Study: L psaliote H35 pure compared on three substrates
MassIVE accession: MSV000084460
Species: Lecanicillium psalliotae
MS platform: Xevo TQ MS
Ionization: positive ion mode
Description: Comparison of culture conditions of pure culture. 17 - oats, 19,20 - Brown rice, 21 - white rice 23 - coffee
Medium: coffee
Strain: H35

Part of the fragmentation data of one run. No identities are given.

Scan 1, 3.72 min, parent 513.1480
mz_array: [135.042,145.028,163.037,177.055,255.104,282.100,308.088,326.108,340.123,377.176,430.182,480.135,484.186,494.176,494.213,495.133,495.179,496.138,496.185,497.186,498.165,498.210]
intensity_array: [19,23,100,39,14,15,12,11,11,10,11,10,14,12,23,10,30,12,18,24,20,12]

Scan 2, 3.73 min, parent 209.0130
mz_array: [129.079,133.079,149.064,154.062,164.016,165.104,167.046,167.085,169.063,180.084,181.065,181.098,182.064,182.096,183.085,184.070,184.082,185.089,194.057,195.068,196.104,207.092]
intensity_array: [51,34,33,44,44,37,45,42,37,35,52,48,69,63,94,49,100,54,52,79,39,42]

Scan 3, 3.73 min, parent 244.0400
mz_array: [122.086,123.090,160.077,187.080,200.107,201.078,201.106,202.108,203.038,203.073,204.064,215.073,217.103,226.044,226.058,226.085,227.076,228.071,228.095,229.072,229.105,230.077]
intensity_array: [43,58,39,41,30,60,40,29,29,30,51,29,44,61,50,33,46,46,100,32,31,52]

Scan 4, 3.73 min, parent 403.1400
mz_array: [189.070,228.103,274.102,342.151,343.142,346.123,357.100,358.135,360.188,361.149,363.115,374.103,384.138,384.171,386.155,387.131,387.176,388.134,388.167,388.240,389.123,389.150]
intensity_array: [28,26,37,29,27,38,36,32,26,34,30,27,74,36,37,78,37,100,45,33,33,30]

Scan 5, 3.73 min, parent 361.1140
mz_array: [200.096,201.100,315.172,316.154,318.136,318.173,319.113,319.159,320.133,328.156,330.075,342.140,343.104,343.130,344.128,344.155,344.184,345.170,346.106,346.131,347.096,361.114]
intensity_array: [39,25,13,14,20,20,16,13,13,15,41,15,14,31,27,34,13,17,23,32,22,100]

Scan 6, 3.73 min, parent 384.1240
mz_array: [312.125,323.110,324.118,339.129,341.118,342.096,344.145,352.122,365.146,366.103,366.131,366.149,366.168,367.089,367.134,367.181,368.110,368.144,368.174,369.097,369.153,370.135]
intensity_array: [41,45,100,50,58,49,41,65,66,47,95,63,40,53,63,47,83,70,59,61,70,41]

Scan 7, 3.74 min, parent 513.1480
mz_array: [117.033,135.044,145.029,163.039,164.042,177.051,322.104,333.093,468.188,494.229,495.119,495.203,496.155,496.184,496.224,497.154,497.182,497.211,498.154,498.186,498.217,513.145]
intensity_array: [16,20,35,100,10,7,6,10,6,9,7,10,11,7,6,7,7,6,13,6,8,30]

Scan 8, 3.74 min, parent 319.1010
mz_array: [162.090,259.136,272.124,276.102,277.105,278.098,280.091,289.097,290.099,291.104,300.099,300.125,300.164,301.091,301.115,301.145,302.108,302.133,304.124,305.090,305.110,305.129]
intensity_array: [19,28,23,48,28,55,20,33,43,25,33,53,26,22,44,22,22,38,100,27,31,28]

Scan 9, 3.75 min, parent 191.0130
mz_array: [110.068,117.073,121.031,138.067,146.061,147.081,148.059,150.050,151.053,152.010,152.052,153.016,153.057,163.066,163.141,165.006,165.022,166.063,167.066,175.040,175.082,176.044]
intensity_array: [18,6,6,100,5,8,10,12,56,7,9,7,5,6,9,5,5,7,7,10,10,6]

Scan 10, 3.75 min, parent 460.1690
mz_array: [324.120,331.122,372.064,400.160,401.117,414.170,416.143,417.106,417.184,431.182,441.177,442.140,442.182,443.146,443.171,443.197,444.139,444.163,444.192,445.151,445.208,446.155]
intensity_array: [44,28,29,39,56,28,39,46,38,29,34,53,56,41,82,49,31,57,32,71,70,100]

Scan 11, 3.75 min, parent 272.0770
mz_array: [131.070,202.087,213.061,227.077,227.120,228.102,230.086,231.110,243.087,244.060,244.097,244.132,253.089,254.046,254.079,254.114,255.114,256.053,256.091,257.067,258.073,258.105]
intensity_array: [25,25,37,25,30,60,40,24,43,32,58,24,32,41,67,73,37,25,100,85,32,22]

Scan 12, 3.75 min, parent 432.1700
mz_array: [204.096,273.160,323.132,346.061,368.258,371.119,373.129,374.165,376.138,413.138,414.120,414.144,414.179,415.097,415.152,416.082,416.129,416.164,416.235,417.154,418.138,418.169]
intensity_array: [34,32,27,24,26,45,34,24,44,36,26,52,81,25,32,25,41,100,33,46,36,47]

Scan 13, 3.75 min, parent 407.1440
mz_array: [216.103,295.092,337.118,348.114,363.132,363.164,364.124,364.156,374.166,379.118,379.163,388.170,389.147,390.129,390.155,390.196,391.130,391.173,392.106,392.149,392.186,393.140]
intensity_array: [33,40,28,33,37,31,65,29,36,33,32,69,86,65,100,30,66,35,31,79,43,51]

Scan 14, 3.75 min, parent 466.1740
mz_array: [323.146,324.142,387.097,406.122,408.168,423.178,424.176,433.152,438.171,447.142,448.149,448.192,449.147,449.172,449.192,450.151,450.180,450.201,450.226,451.155,451.191,452.129]
intensity_array: [35,39,35,71,44,55,45,36,39,62,60,95,65,40,36,100,48,52,36,59,90,33]

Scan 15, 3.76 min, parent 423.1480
mz_array: [242.080,310.150,347.158,348.119,364.130,364.151,376.116,378.139,380.109,380.155,381.156,390.144,395.177,396.092,404.149,404.197,405.122,405.156,406.130,406.168,407.163,408.145]
intensity_array: [27,24,23,24,29,23,28,30,26,29,33,25,27,25,76,40,37,27,71,100,63,62]

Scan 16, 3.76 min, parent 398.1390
mz_array: [264.135,337.117,338.111,338.140,352.143,352.165,354.131,355.145,356.148,366.131,370.130,379.127,380.105,380.146,380.187,381.104,381.140,381.192,382.115,382.149,383.131,384.111]
intensity_array: [25,30,23,26,45,31,25,34,27,24,26,38,32,100,23,36,44,25,42,48,48,29]

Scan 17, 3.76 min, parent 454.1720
mz_array: [298.200,340.138,393.153,408.197,410.203,411.158,425.179,435.172,436.129,436.153,436.175,436.215,437.130,437.165,437.192,437.216,438.149,438.182,439.164,439.204,440.184,449.938]
intensity_array: [51,42,55,67,58,61,65,39,48,42,72,50,65,59,55,100,43,63,95,51,49,46]

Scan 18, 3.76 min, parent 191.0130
mz_array: [138.066,146.065,147.044,147.055,148.064,149.070,150.047,151.055,152.029,152.059,162.106,164.068,165.055,165.074,166.062,166.074,173.077,174.053,175.047,176.042,178.081,189.073]
intensity_array: [99,13,8,6,39,16,26,100,7,18,7,7,9,12,6,10,8,8,8,12,9,11]

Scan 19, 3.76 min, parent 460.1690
mz_array: [140.055,209.126,269.092,285.124,313.135,314.149,402.159,416.147,441.144,441.173,442.122,442.171,442.209,443.176,443.197,444.140,444.161,444.179,445.121,445.169,446.131,446.167]
intensity_array: [19,18,17,22,19,15,17,26,23,18,24,100,17,21,19,24,20,24,17,37,20,28]

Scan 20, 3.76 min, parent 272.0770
mz_array: [186.056,188.071,213.061,226.083,228.105,229.103,230.068,230.086,231.113,232.128,243.087,243.113,244.092,253.079,254.044,254.067,254.083,255.063,255.084,256.056,256.098,257.089]
intensity_array: [34,51,35,73,59,63,40,68,85,37,41,45,48,50,41,100,80,43,71,54,54,48]

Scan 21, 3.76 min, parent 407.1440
mz_array: [200.071,204.104,261.123,262.190,290.189,291.184,307.125,347.127,348.118,362.162,364.113,365.115,388.118,389.149,390.139,390.178,391.130,391.163,392.110,392.151,392.221,393.132]
intensity_array: [31,39,40,47,100,35,18,17,17,18,19,27,21,31,61,46,29,31,31,50,23,23]

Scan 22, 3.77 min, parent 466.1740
mz_array: [210.152,255.147,313.120,353.168,421.207,424.123,434.187,436.151,447.153,447.191,448.137,448.177,449.128,449.167,449.223,450.159,450.199,451.152,451.191,451.209,452.177,466.175]
intensity_array: [14,10,13,13,15,10,10,16,17,16,20,51,12,28,10,43,23,30,24,11,14,100]

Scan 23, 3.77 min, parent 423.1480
mz_array: [341.114,364.103,365.160,378.171,379.130,379.166,379.208,380.139,392.157,404.140,404.186,405.146,406.121,406.154,406.186,407.150,407.177,408.105,408.148,408.186,409.137,409.168]
intensity_array: [48,31,30,35,30,32,26,37,36,75,35,97,100,63,48,61,36,31,83,41,43,41]

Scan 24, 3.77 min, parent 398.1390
mz_array: [188.071,282.114,338.133,342.139,352.154,353.148,354.138,355.125,357.146,358.123,366.133,380.109,380.152,381.078,381.143,381.167,382.125,382.151,382.169,383.123,383.163,384.131]
intensity_array: [39,21,23,23,29,25,29,28,36,28,24,35,100,43,29,29,67,25,44,25,39,27]

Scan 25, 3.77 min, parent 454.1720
mz_array: [243.111,357.154,394.135,394.167,397.146,409.179,410.130,411.196,422.157,435.159,436.117,436.143,436.175,436.206,437.131,437.185,438.116,438.152,438.187,439.169,440.177,454.179]
intensity_array: [10,9,7,10,10,11,9,9,10,14,10,19,14,7,8,12,14,27,7,10,9,100]

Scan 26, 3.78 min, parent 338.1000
mz_array: [212.075,216.100,280.099,293.131,294.101,294.147,295.119,296.096,296.127,297.123,298.105,319.120,320.130,321.076,321.118,322.106,322.132,322.151,323.091,323.149,324.126,338.100]
intensity_array: [11,12,9,12,14,13,13,12,12,9,11,12,18,11,13,19,11,9,11,9,15,100]

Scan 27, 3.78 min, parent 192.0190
mz_array: [110.070,138.066,150.048,151.054,152.056,165.072]
intensity_array: [5,100,4,37,8,8]

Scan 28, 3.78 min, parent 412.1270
mz_array: [230.112,294.112,354.136,366.133,366.175,367.167,368.140,368.161,369.140,370.154,374.225,379.168,393.151,394.128,394.162,395.124,395.157,396.144,396.187,397.113,397.144,398.130]
intensity_array: [28,29,45,28,27,27,29,30,27,27,29,27,37,77,100,35,79,81,28,27,47,35]

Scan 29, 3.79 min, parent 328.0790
mz_array: [203.103,253.087,256.100,268.097,269.107,270.112,283.098,284.092,284.116,285.086,285.122,296.094,300.123,303.086,309.127,310.065,310.105,310.142,311.103,311.141,312.087,312.125]
intensity_array: [29,29,43,55,55,58,47,36,37,34,28,37,42,30,44,28,100,31,52,49,74,83]

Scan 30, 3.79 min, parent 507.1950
mz_array: [279.124,349.146,396.178,428.145,446.158,447.154,471.217,471.244,474.193,479.198,488.179,488.203,489.175,489.210,490.146,490.182,490.215,491.147,491.179,492.165,492.203,493.202]
intensity_array: [90,40,42,39,49,45,72,42,41,41,53,52,69,100,84,90,50,38,62,37,86,37]

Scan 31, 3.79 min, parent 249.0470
mz_array: [178.086,190.088,191.017,192.098,205.078,206.064,207.078,207.990,219.096,220.079,221.140,223.071,223.088,224.089,231.072,231.096,233.064,233.085,233.103,234.096,235.068,249.046]
intensity_array: [46,43,40,40,54,45,68,47,42,49,44,61,59,42,100,44,50,65,40,45,64,47]

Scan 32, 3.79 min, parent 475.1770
mz_array: [146.055,363.111,414.171,431.170,432.128,432.203,433.169,433.198,446.171,456.190,457.140,457.172,458.137,458.164,458.198,459.129,459.166,459.202,459.229,460.145,460.174,461.132]
intensity_array: [25,25,31,53,30,50,29,39,28,35,47,100,42,63,54,34,49,25,30,75,39,39]

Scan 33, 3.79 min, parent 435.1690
mz_array: [96.047,202.092,261.078,277.192,323.198,374.150,376.110,377.134,391.125,393.176,407.157,408.278,416.158,417.185,418.131,418.156,418.175,419.157,420.148,420.167,421.136,421.177]
intensity_array: [29,35,63,100,48,34,32,26,55,42,35,28,34,47,63,39,36,46,50,53,27,33]

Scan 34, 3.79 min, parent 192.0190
mz_array: [110.072,138.066,151.055,152.062,190.069]
intensity_array: [17,100,21,5,4]

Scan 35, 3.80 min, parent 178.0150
mz_array: [94.066,106.061,107.027,115.052,139.991,140.050,140.074,143.106,149.106,150.055,152.050,152.062,152.073,153.061,153.071,154.069,159.055,162.026,162.065,162.089,163.051,165.066]
intensity_array: [14,20,13,12,12,100,12,12,16,22,15,49,17,14,14,22,14,11,10,15,10,10]

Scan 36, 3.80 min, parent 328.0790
mz_array: [209.054,211.073,257.079,267.085,267.113,268.097,268.130,270.110,281.099,282.107,283.108,285.126,286.105,303.087,309.118,309.150,310.107,311.135,312.089,312.123,313.133,313.163]
intensity_array: [32,18,18,21,20,24,18,20,19,19,28,18,22,100,27,17,60,21,18,47,25,19]

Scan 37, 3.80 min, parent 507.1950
mz_array: [220.169,236.177,304.114,314.141,316.104,348.130,365.155,428.115,448.173,474.155,475.130,488.182,488.214,489.164,489.195,489.226,490.143,490.185,490.218,491.139,491.180,492.196]
intensity_array: [46,42,33,47,43,31,34,33,33,35,33,54,35,52,69,30,38,41,77,57,71,100]

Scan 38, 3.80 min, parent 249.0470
mz_array: [180.073,193.078,205.044,206.073,207.071,208.068,208.091,209.077,209.113,220.093,220.119,221.105,223.100,230.080,231.064,231.080,232.064,232.097,233.073,234.093,235.081,235.108]
intensity_array: [42,41,43,44,59,42,61,53,53,45,46,55,73,51,81,61,66,100,47,95,43,51]

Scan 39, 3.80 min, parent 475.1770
mz_array: [302.098,323.169,414.131,416.151,417.153,430.196,431.134,432.164,434.167,434.202,445.176,456.145,457.139,457.180,458.124,458.166,458.193,459.110,459.159,460.154,460.187,461.135]
intensity_array: [35,37,33,47,33,37,50,52,32,36,41,59,35,59,65,58,46,48,85,100,32,33]

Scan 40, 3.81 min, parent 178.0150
mz_array: [106.069,117.034,118.038,126.053,136.072,137.019,139.055,140.049,142.063,149.064,150.049,151.054,152.030,152.066,153.062,154.065,160.042,160.072,161.037,162.035,162.057,165.066]
intensity_array: [9,9,7,11,18,8,12,100,13,9,10,8,9,49,44,50,8,20,10,14,26,33]

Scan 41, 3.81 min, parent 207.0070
mz_array: [126.061,134.062,152.072,153.068,165.070,166.066,167.069,167.080,168.919,178.080,179.069,179.088,180.065,180.081,181.083,182.098,183.064,189.053,192.046,193.087,194.086,196.048]
intensity_array: [18,29,30,20,36,63,23,22,19,48,27,45,39,61,65,25,35,19,100,18,22,25]

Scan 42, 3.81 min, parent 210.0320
mz_array: [155.090,157.072,165.072,166.063,167.069,167.083,168.071,169.093,170.059,181.062,181.073,182.065,182.095,183.073,183.091,184.076,185.066,186.089,193.095,194.081,197.081,208.073]
intensity_array: [30,27,43,29,39,36,44,25,32,42,44,35,75,39,32,100,38,31,31,37,37,36]

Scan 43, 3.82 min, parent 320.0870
mz_array: [163.036,204.100,218.118,264.109,274.116,276.103,277.092,278.074,278.120,280.102,281.088,294.116,301.147,302.089,302.136,303.136,304.095,304.122,305.099,305.124,306.113,320.091]
intensity_array: [18,19,51,14,16,14,26,13,18,15,16,17,15,20,17,15,19,45,33,13,23,100]

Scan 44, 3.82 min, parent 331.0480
mz_array: [163.126,270.076,270.111,271.079,272.088,276.106,287.109,288.107,288.144,304.122,312.088,312.124,312.154,313.094,314.090,314.107,314.148,314.167,315.098,315.139,316.115,317.141]
intensity_array: [29,54,26,33,28,27,34,24,29,34,100,66,24,47,32,28,26,26,35,41,35,26]

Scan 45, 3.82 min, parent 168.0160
mz_array: [108.087,111.026,115.056,117.068,125.036,126.047,127.054,128.051,128.061,130.068,134.012,139.053,140.050,141.056,141.068,141.075,142.064,143.073,145.063,152.053,154.067,166.064]
intensity_array: [14,12,12,13,17,28,100,15,10,14,11,18,33,27,50,22,58,16,20,66,59,46]

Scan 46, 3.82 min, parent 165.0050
mz_array: [126.050,127.053,137.069,139.053,140.051,140.062,141.069,152.064,163.057]
intensity_array: [44,100,90,88,76,32,95,82,43]

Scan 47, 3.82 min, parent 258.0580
mz_array: [154.065,181.076,186.092,201.081,211.075,212.107,213.091,214.123,216.044,216.106,219.057,230.081,232.095,240.067,240.099,241.096,242.079,242.097,242.116,243.076,243.096,244.099]
intensity_array: [23,42,37,25,25,27,29,35,29,32,29,29,37,65,38,42,100,21,28,24,45,37]

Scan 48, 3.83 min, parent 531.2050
mz_array: [342.135,386.233,387.237,396.222,397.217,414.227,473.169,488.154,503.214,512.178,512.222,513.160,513.202,513.233,514.158,514.217,515.150,515.178,515.233,516.168,516.215,517.200]
intensity_array: [7,100,45,19,8,65,7,7,7,9,11,10,15,9,12,6,7,14,11,12,11,7]

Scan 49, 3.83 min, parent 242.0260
mz_array: [174.061,195.088,198.088,199.060,199.082,200.057,200.071,200.107,202.090,213.069,213.081,213.106,214.091,214.118,215.080,216.101,224.070,225.095,226.051,226.082,227.074,227.089]
intensity_array: [26,28,49,40,30,26,47,28,46,37,44,31,34,29,34,66,61,28,84,100,30,36]

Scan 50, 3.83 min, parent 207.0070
mz_array: [133.031,152.057,152.068,154.063,163.038,164.069,165.055,165.068,167.072,168.074,178.058,178.079,180.056,180.076,181.072,181.096,188.070,189.015,191.071,192.064,193.076,194.117]
intensity_array: [46,38,66,42,43,37,32,76,66,55,77,100,48,92,100,77,39,38,58,37,90,40]

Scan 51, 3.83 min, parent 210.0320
mz_array: [153.070,155.074,156.084,165.069,168.081,169.068,170.059,170.089,180.085,181.066,181.080,182.075,183.063,183.076,184.081,185.069,186.090,194.060,195.082,196.038,197.091,198.077]
intensity_array: [86,52,37,74,80,64,80,36,53,94,53,56,42,46,72,100,43,38,42,40,86,38]

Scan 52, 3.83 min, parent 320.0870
mz_array: [111.056,179.117,207.112,240.102,259.107,262.108,263.072,264.107,276.112,278.078,280.097,291.116,294.109,302.089,302.138,304.091,304.122,305.096,305.110,305.130,306.096,320.088]
intensity_array: [71,100,28,16,13,20,18,14,25,15,18,20,17,16,15,14,28,14,14,20,16,82]

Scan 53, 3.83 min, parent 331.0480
mz_array: [240.101,242.116,270.117,284.128,286.118,286.151,287.105,287.139,288.070,288.118,289.087,290.123,292.083,300.131,312.086,312.129,313.094,313.159,314.102,314.155,315.111,316.120]
intensity_array: [38,51,37,46,39,57,37,43,53,48,38,50,59,37,77,38,38,41,100,46,46,39]

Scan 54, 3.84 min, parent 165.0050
mz_array: [126.044,127.049,127.061,136.073,139.056,140.048,140.067,141.070,149.049]
intensity_array: [64,31,54,30,45,92,33,100,35]

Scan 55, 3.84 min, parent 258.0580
mz_array: [111.055,181.075,202.074,213.103,214.083,215.089,215.113,215.124,216.101,219.062,229.108,230.083,230.117,232.101,239.076,240.064,240.102,241.069,241.095,242.082,242.115,244.094]
intensity_array: [37,100,23,53,53,27,52,60,26,87,24,33,51,27,47,58,30,23,49,85,31,26]

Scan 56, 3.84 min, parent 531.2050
mz_array: [326.144,338.101,354.091,386.229,470.200,486.184,488.215,489.209,512.206,513.159,513.201,513.230,514.151,514.181,514.209,514.236,515.161,516.138,516.173,516.209,517.154,531.204]
intensity_array: [12,14,16,27,11,10,14,10,14,16,15,25,13,16,12,10,11,10,22,21,13,100]

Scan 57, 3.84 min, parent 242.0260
mz_array: [184.079,186.089,186.101,196.077,197.084,198.090,199.063,199.079,200.069,203.086,213.074,213.089,214.084,216.055,216.101,224.070,224.107,226.044,226.055,226.088,227.099,228.071]
intensity_array: [32,33,25,37,32,35,32,43,75,27,40,25,61,29,54,100,22,46,40,44,34,27]

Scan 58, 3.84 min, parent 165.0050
mz_array: [126.047,127.055,127.064,135.059,135.991,139.052,140.052,140.068,141.067,151.056,152.063]
intensity_array: [25,100,19,19,38,35,80,33,39,17,56]

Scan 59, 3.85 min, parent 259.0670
mz_array: [111.052,174.092,181.075,188.071,202.083,212.113,214.087,215.092,215.115,216.071,216.094,216.105,218.078,219.067,230.114,232.106,234.090,240.066,240.104,242.083,243.086,244.096]
intensity_array: [35,21,24,21,55,27,35,21,29,37,35,28,24,24,100,21,21,31,24,29,39,37]

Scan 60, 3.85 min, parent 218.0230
mz_array: [147.091,148.075,150.061,161.108,162.045,162.085,172.078,173.059,174.090,175.093,176.072,190.086,191.043,192.099,200.070,201.046,201.066,201.089,202.054,202.073,203.057,203.083]
intensity_array: [21,34,18,29,33,22,78,24,26,27,48,100,28,30,86,22,38,19,33,44,44,22]

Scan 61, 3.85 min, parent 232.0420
mz_array: [149.964,175.075,176.065,185.061,185.098,187.089,188.073,188.114,190.046,190.087,191.096,195.086,202.090,204.100,205.068,213.096,214.053,214.083,215.081,216.069,216.087,216.100]
intensity_array: [47,98,41,44,48,66,43,45,47,100,40,90,38,75,39,84,46,68,46,58,52,46]

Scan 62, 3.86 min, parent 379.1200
mz_array: [270.107,319.118,320.130,334.135,336.086,336.120,337.127,337.152,350.145,351.159,360.143,361.120,361.154,362.099,362.143,363.124,363.151,364.106,364.123,364.144,365.142,379.119]
intensity_array: [19,23,20,19,17,24,27,18,25,21,17,28,27,24,74,30,31,35,20,28,18,100]

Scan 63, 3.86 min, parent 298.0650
mz_array: [237.085,239.074,242.121,252.108,253.099,256.066,256.090,256.101,259.100,268.100,269.090,269.121,270.105,279.069,280.099,281.085,281.132,282.107,283.063,283.113,284.046,284.087]
intensity_array: [43,38,37,37,76,42,42,37,34,47,52,45,48,35,100,56,71,44,53,60,39,38]
